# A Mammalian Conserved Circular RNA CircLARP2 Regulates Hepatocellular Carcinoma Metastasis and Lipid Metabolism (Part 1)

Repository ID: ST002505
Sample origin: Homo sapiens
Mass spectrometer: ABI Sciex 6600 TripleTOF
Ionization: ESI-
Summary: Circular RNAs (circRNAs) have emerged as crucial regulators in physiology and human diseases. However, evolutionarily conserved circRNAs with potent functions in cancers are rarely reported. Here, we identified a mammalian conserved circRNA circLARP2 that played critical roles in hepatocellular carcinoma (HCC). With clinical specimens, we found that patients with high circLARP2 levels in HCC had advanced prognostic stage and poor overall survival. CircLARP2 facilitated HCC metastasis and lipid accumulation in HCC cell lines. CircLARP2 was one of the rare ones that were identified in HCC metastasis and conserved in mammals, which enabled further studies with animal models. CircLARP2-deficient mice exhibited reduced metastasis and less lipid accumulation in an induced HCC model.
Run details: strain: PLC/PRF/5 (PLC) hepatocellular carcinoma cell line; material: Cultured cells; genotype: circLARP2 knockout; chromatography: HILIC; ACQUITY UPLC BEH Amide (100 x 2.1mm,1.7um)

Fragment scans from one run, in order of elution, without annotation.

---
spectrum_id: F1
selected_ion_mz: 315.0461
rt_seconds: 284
peak_list:
  - [59.0174, 100]
  - [74.0297, 15]
  - [89.0281, 36]
  - [116.0323, 7]
  - [128.0336, 49]
  - [156.9852, 22]
  - [173.0119, 29]
  - [217.0008, 39]
  - [255.2271, 7]

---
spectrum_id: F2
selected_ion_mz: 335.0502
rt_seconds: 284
peak_list:
  - [46.9978, 100]
  - [100.0404, 10]
  - [109.0333, 3]
  - [148.0459, 51]
  - [156.9747, 3]
  - [156.9905, 3]
  - [173.0063, 3]
  - [174.9840, 3]
  - [216.9884, 3]

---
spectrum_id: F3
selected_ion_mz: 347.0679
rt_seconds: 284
peak_list:
  - [46.9959, 51]
  - [100.0404, 5]
  - [128.0336, 100]
  - [148.0459, 43]
  - [160.0618, 3]
  - [160.0724, 2]

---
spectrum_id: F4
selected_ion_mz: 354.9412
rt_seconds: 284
peak_list:
  - [59.0142, 100]
  - [114.9827, 4]
  - [156.9888, 12]

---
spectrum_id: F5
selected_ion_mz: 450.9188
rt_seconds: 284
peak_list:
  - [59.0152, 83]
  - [156.9905, 100]

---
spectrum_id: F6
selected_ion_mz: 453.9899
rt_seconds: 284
peak_list:
  - [59.0163, 22]
  - [128.0368, 100]
  - [156.9905, 32]
  - [157.9904, 2]
  - [158.9916, 7]
  - [160.0635, 50]
  - [258.0386, 5]

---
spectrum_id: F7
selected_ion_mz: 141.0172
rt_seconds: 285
peak_list:
  - [59.0163, 100]

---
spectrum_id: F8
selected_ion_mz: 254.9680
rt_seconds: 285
peak_list:
  - [59.0142, 100]

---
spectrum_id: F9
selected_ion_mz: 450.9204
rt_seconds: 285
peak_list:
  - [59.0142, 59]
  - [156.9905, 100]

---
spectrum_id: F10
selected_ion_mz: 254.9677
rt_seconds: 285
peak_list:
  - [59.0142, 100]

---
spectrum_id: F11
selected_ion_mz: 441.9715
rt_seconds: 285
peak_list:
  - [46.9969, 7]
  - [59.0121, 5]
  - [141.0158, 14]
  - [148.0426, 100]
  - [149.0427, 2]
  - [156.9942, 8]
  - [246.0205, 5]

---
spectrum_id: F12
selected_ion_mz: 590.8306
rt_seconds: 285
peak_list:
  - [59.0164, 12]
  - [128.0321, 23]
  - [128.0464, 8]
  - [156.9942, 100]
  - [157.9905, 12]
  - [158.9882, 22]
  - [159.0006, 4]
  - [159.9943, 8]
  - [160.0637, 50]
  - [199.0015, 4]
  - [254.9715, 4]
  - [258.0343, 39]
  - [294.9003, 39]
  - [296.8969, 15]
  - [296.9186, 8]
  - [392.8692, 8]
  - [392.8803, 8]
  - [394.8826, 19]

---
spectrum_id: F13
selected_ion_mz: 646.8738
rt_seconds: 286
peak_list:
  - [59.0142, 6]
  - [156.9924, 100]
  - [254.9715, 13]
  - [352.9471, 11]

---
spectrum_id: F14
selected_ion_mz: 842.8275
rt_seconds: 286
peak_list:
  - [59.0142, 4]
  - [156.9871, 68]
  - [158.9899, 4]
  - [254.9670, 30]
  - [256.9745, 3]
  - [352.9445, 100]
  - [354.9324, 4]
  - [392.8803, 4]
  - [450.9248, 54]
  - [452.9112, 4]
  - [490.8474, 4]
  - [548.8872, 10]

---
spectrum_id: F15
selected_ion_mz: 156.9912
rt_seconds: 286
peak_list:
  - [59.0175, 100]

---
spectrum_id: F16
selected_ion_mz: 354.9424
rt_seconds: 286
peak_list:
  - [59.0142, 100]
  - [156.9906, 7]
  - [158.9917, 4]

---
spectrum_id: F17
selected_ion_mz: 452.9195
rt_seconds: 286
peak_list:
  - [59.0142, 84]
  - [128.0369, 3]
  - [156.9906, 100]
  - [157.9975, 4]
  - [158.9882, 27]

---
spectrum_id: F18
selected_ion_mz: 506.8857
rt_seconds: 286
peak_list:
  - [59.0142, 19]
  - [116.0687, 3]
  - [128.0353, 3]
  - [156.9924, 100]
  - [157.9887, 3]
  - [158.0011, 5]
  - [158.9899, 26]

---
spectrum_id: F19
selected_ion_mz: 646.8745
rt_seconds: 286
peak_list:
  - [59.0142, 5]
  - [156.9906, 100]
  - [254.9647, 15]
  - [352.9445, 13]

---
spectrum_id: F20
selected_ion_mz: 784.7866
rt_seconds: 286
peak_list:
  - [59.0164, 3]
  - [156.9906, 30]
  - [158.9899, 2]
  - [254.9647, 6]
  - [254.9827, 3]
  - [256.9700, 4]
  - [258.0343, 2]
  - [294.9052, 6]
  - [352.9524, 19]
  - [354.9377, 11]
  - [354.9589, 2]
  - [392.8776, 84]
  - [393.8753, 2]
  - [450.9129, 3]
  - [452.9262, 3]
  - [490.8567, 100]
  - [491.8659, 4]
  - [588.8361, 22]

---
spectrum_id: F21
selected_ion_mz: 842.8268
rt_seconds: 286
peak_list:
  - [59.0175, 2]
  - [156.9906, 62]
  - [254.9670, 29]
  - [352.9445, 100]
  - [353.9456, 2]
  - [392.8776, 6]
  - [450.9159, 65]
  - [490.8505, 7]
  - [548.8938, 15]

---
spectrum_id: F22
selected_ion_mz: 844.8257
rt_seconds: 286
peak_list:
  - [59.0153, 6]
  - [156.9906, 79]
  - [157.9905, 4]
  - [158.9899, 13]
  - [254.9670, 29]
  - [255.9641, 4]
  - [256.9655, 14]
  - [352.9418, 100]
  - [353.9456, 8]
  - [354.9403, 55]
  - [355.9550, 5]
  - [392.8803, 9]
  - [450.9159, 70]
  - [452.9142, 49]
  - [490.8443, 30]
  - [548.8971, 9]
  - [550.8840, 11]
  - [588.8293, 29]

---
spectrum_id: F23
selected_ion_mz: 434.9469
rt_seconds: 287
peak_list:
  - [59.0185, 39]
  - [141.0208, 100]
  - [156.9959, 18]

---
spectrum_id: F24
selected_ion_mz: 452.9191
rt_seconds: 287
peak_list:
  - [59.0153, 78]
  - [141.0158, 2]
  - [156.9906, 100]
  - [157.9940, 2]
  - [158.9899, 25]

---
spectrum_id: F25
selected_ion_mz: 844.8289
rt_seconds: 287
peak_list:
  - [59.0142, 4]
  - [156.9906, 100]
  - [157.9975, 3]
  - [158.9917, 16]
  - [254.9647, 28]
  - [256.9677, 10]
  - [352.9418, 96]
  - [353.9430, 7]
  - [354.9482, 44]
  - [392.8803, 7]
  - [450.9248, 42]
  - [451.9130, 3]
  - [452.9172, 45]
  - [490.8567, 23]
  - [548.9102, 4]
  - [550.9005, 10]
  - [588.8293, 21]
  - [648.8681, 2]

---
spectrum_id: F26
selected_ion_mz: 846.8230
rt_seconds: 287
peak_list:
  - [156.9906, 79]
  - [158.9917, 28]
  - [254.9669, 26]
  - [256.9677, 24]
  - [258.0388, 7]
  - [352.9471, 59]
  - [354.9456, 100]
  - [356.9471, 12]
  - [392.8831, 14]
  - [394.8770, 9]
  - [450.9099, 22]
  - [452.9232, 29]
  - [454.9170, 16]
  - [490.8629, 27]
  - [492.8573, 31]
  - [550.8906, 7]
  - [588.8327, 15]
  - [590.8256, 28]

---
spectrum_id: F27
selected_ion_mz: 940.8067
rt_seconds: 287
peak_list:
  - [156.9924, 25]
  - [254.9647, 8]
  - [352.9418, 94]
  - [353.9403, 2]
  - [450.9188, 100]
  - [451.9249, 3]
  - [490.8411, 2]
  - [492.8417, 2]
  - [548.8937, 57]
  - [588.8293, 5]
  - [590.8325, 3]
  - [646.8688, 23]
  - [744.8484, 4]

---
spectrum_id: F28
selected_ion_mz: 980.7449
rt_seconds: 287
peak_list:
  - [156.9906, 8]
  - [254.9692, 4]
  - [352.9365, 13]
  - [392.8719, 5]
  - [450.9158, 29]
  - [451.9279, 2]
  - [490.8473, 15]
  - [548.8740, 5]
  - [548.8970, 9]
  - [588.8259, 63]
  - [590.8256, 2]
  - [624.8133, 4]
  - [626.8240, 2]
  - [646.8510, 2]
  - [646.8795, 2]
  - [686.8145, 100]
  - [687.8054, 4]
  - [784.7770, 29]

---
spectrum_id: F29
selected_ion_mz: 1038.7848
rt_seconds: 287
peak_list:
  - [156.9871, 26]
  - [254.9669, 6]
  - [352.9418, 57]
  - [353.9509, 3]
  - [450.9218, 79]
  - [451.9309, 3]
  - [490.8380, 3]
  - [548.9036, 82]
  - [549.8917, 4]
  - [588.8259, 5]
  - [646.8760, 100]
  - [647.8842, 4]
  - [686.7924, 5]
  - [686.8365, 4]
  - [744.8446, 27]
  - [745.8612, 4]
  - [842.7694, 4]
  - [842.8184, 6]

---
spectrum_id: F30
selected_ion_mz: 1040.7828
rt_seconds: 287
peak_list:
  - [156.9924, 21]
  - [254.9647, 10]
  - [352.9418, 76]
  - [354.9482, 29]
  - [450.9188, 100]
  - [451.9189, 13]
  - [452.9112, 51]
  - [548.8839, 97]
  - [549.9049, 10]
  - [550.8939, 58]
  - [588.8259, 13]
  - [646.8688, 91]
  - [648.8645, 68]
  - [686.8107, 10]
  - [744.8370, 14]
  - [746.8478, 37]
  - [784.7849, 20]
  - [882.7602, 10]

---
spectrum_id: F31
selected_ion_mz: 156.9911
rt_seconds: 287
peak_list:
  - [59.0175, 100]

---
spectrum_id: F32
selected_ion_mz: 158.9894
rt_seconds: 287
peak_list:
  - [59.0142, 100]
  - [61.0193, 5]

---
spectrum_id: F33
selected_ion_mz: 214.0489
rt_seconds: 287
peak_list:
  - [59.0153, 5]
  - [116.0732, 100]

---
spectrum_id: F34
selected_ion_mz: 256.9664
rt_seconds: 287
peak_list:
  - [59.0142, 100]
  - [61.0193, 3]
  - [116.0717, 6]

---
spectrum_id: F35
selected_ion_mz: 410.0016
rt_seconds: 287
peak_list:
  - [59.0142, 8]
  - [116.0717, 100]
  - [156.9889, 3]
  - [214.0490, 5]

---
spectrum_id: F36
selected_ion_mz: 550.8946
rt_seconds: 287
peak_list:
  - [59.0142, 19]
  - [116.0732, 4]
  - [156.9924, 100]
  - [157.9922, 2]
  - [158.9882, 26]

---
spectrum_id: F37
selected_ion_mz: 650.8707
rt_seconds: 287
peak_list:
  - [59.0164, 4]
  - [156.9924, 100]
  - [157.9922, 3]
  - [158.9917, 30]
  - [254.9669, 14]
  - [256.9632, 7]
  - [258.0343, 2]
  - [294.9052, 3]
  - [352.9471, 3]
  - [354.9377, 8]
  - [394.8714, 4]

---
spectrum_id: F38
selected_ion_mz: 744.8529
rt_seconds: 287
peak_list:
  - [59.0142, 3]
  - [156.9906, 100]
  - [254.9647, 33]
  - [352.9444, 93]
  - [353.9483, 2]
  - [392.8719, 3]
  - [450.9188, 17]

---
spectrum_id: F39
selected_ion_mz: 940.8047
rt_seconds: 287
peak_list:
  - [156.9906, 49]
  - [254.9625, 18]
  - [352.9444, 100]
  - [450.9188, 74]
  - [548.8937, 36]
  - [646.8652, 11]

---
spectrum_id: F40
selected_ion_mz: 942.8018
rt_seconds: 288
peak_list:
  - [156.9942, 44]
  - [158.9846, 9]
  - [254.9647, 24]
  - [256.9723, 5]
  - [352.9444, 100]
  - [354.9403, 26]
  - [450.9278, 94]
  - [451.9189, 6]
  - [452.9202, 68]
  - [548.9102, 39]
  - [549.8950, 6]
  - [550.9070, 39]
  - [588.8327, 8]
  - [646.8760, 19]
  - [646.9009, 9]
  - [648.8788, 37]
  - [686.7960, 12]
  - [746.8516, 5]

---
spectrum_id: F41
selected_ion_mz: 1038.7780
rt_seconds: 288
peak_list:
  - [156.9924, 14]
  - [254.9669, 10]
  - [352.9418, 47]
  - [354.9562, 3]
  - [450.9158, 100]
  - [452.9202, 5]
  - [548.9003, 66]
  - [549.9115, 2]
  - [550.9037, 4]
  - [646.8688, 60]
  - [647.8734, 2]
  - [744.8484, 24]
  - [842.8306, 4]

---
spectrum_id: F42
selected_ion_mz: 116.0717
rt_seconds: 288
peak_list:
  - [116.0809, 100]

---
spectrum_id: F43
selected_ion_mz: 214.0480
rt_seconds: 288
peak_list:
  - [59.0153, 6]
  - [116.0733, 100]

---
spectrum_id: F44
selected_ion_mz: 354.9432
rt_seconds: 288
peak_list:
  - [59.0143, 100]
  - [116.0703, 4]
  - [156.9908, 7]
  - [158.9901, 4]

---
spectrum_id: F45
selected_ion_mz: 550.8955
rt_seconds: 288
peak_list:
  - [59.0132, 19]
  - [116.0718, 4]
  - [156.9908, 100]
  - [157.9924, 2]
  - [158.9883, 22]
  - [214.0471, 2]
  - [254.9672, 3]
  - [256.9657, 2]

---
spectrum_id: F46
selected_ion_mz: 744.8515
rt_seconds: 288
peak_list:
  - [59.0153, 5]
  - [156.9908, 100]
  - [254.9650, 31]
  - [352.9421, 89]
  - [450.9222, 15]

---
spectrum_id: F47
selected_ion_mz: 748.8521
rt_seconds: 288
peak_list:
  - [59.0153, 2]
  - [156.9908, 100]
  - [157.9906, 2]
  - [158.9901, 19]
  - [254.9605, 34]
  - [256.9680, 14]
  - [258.0390, 2]
  - [258.9585, 2]
  - [352.9421, 60]
  - [354.9353, 28]
  - [356.9421, 8]
  - [392.8751, 6]
  - [394.8746, 7]
  - [450.9192, 9]
  - [452.9176, 7]
  - [454.9144, 3]
  - [490.8447, 4]
  - [492.8671, 11]

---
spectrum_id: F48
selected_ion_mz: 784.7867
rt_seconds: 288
peak_list:
  - [156.9890, 21]
  - [158.9848, 4]
  - [254.9582, 4]
  - [294.8958, 3]
  - [352.9448, 14]
  - [354.9433, 8]
  - [392.8779, 61]
  - [393.8784, 3]
  - [394.8830, 4]
  - [450.9282, 3]
  - [452.9146, 3]
  - [490.8509, 100]
  - [491.8663, 3]
  - [492.8515, 3]
  - [588.8264, 36]

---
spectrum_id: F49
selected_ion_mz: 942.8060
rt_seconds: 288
peak_list:
  - [156.9890, 35]
  - [158.9919, 4]
  - [254.9672, 17]
  - [352.9448, 92]
  - [353.9486, 5]
  - [354.9433, 54]
  - [392.8751, 8]
  - [450.9192, 100]
  - [451.9193, 5]
  - [452.9236, 87]
  - [490.8602, 15]
  - [548.9009, 47]
  - [549.8922, 5]
  - [550.8976, 64]
  - [588.8332, 19]
  - [646.8730, 13]
  - [648.8794, 19]
  - [686.8004, 13]

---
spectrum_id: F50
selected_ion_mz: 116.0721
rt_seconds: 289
peak_list:
  - [116.0688, 100]

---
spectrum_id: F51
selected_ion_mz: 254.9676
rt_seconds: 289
peak_list:
  - [59.0143, 100]

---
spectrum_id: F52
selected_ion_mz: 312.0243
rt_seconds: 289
peak_list:
  - [59.0143, 32]
  - [116.0718, 100]

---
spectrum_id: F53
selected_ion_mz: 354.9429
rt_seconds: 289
peak_list:
  - [59.0143, 100]
  - [156.9908, 8]
  - [158.9901, 3]

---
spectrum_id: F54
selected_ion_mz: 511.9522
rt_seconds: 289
peak_list:
  - [59.0153, 2]
  - [116.0718, 44]
  - [156.9908, 15]
  - [214.0471, 39]
  - [216.0521, 3]
  - [216.9991, 3]
  - [218.0228, 100]
  - [315.9975, 14]

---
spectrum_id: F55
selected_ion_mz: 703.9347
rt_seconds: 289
peak_list:
  - [116.0733, 10]
  - [156.9908, 41]
  - [214.0492, 100]
  - [254.9672, 5]
  - [312.0260, 21]
  - [352.9448, 11]
  - [410.0083, 16]

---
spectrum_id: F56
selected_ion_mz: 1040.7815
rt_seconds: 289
peak_list:
  - [156.9925, 34]
  - [214.0471, 61]
  - [254.9694, 19]
  - [312.0285, 15]
  - [352.9448, 75]
  - [354.9353, 22]
  - [409.9969, 12]
  - [450.9103, 100]
  - [452.9266, 59]
  - [548.9074, 80]
  - [549.8922, 9]
  - [550.8943, 90]
  - [646.8765, 52]
  - [648.8830, 86]
  - [686.8151, 12]
  - [744.8683, 22]
  - [746.8446, 36]
  - [784.7699, 13]

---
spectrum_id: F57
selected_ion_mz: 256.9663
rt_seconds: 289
peak_list:
  - [59.0164, 100]
  - [61.0226, 3]

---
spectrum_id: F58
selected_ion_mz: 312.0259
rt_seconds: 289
peak_list:
  - [59.0164, 10]
  - [116.0718, 100]

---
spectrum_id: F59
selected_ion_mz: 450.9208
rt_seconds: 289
peak_list:
  - [59.0143, 87]
  - [156.9908, 100]

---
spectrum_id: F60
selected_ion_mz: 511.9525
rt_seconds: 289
peak_list:
  - [59.0132, 16]
  - [116.0733, 4]
  - [156.9908, 82]
  - [214.0430, 5]
  - [218.0207, 100]
  - [219.0323, 3]
  - [315.9974, 11]
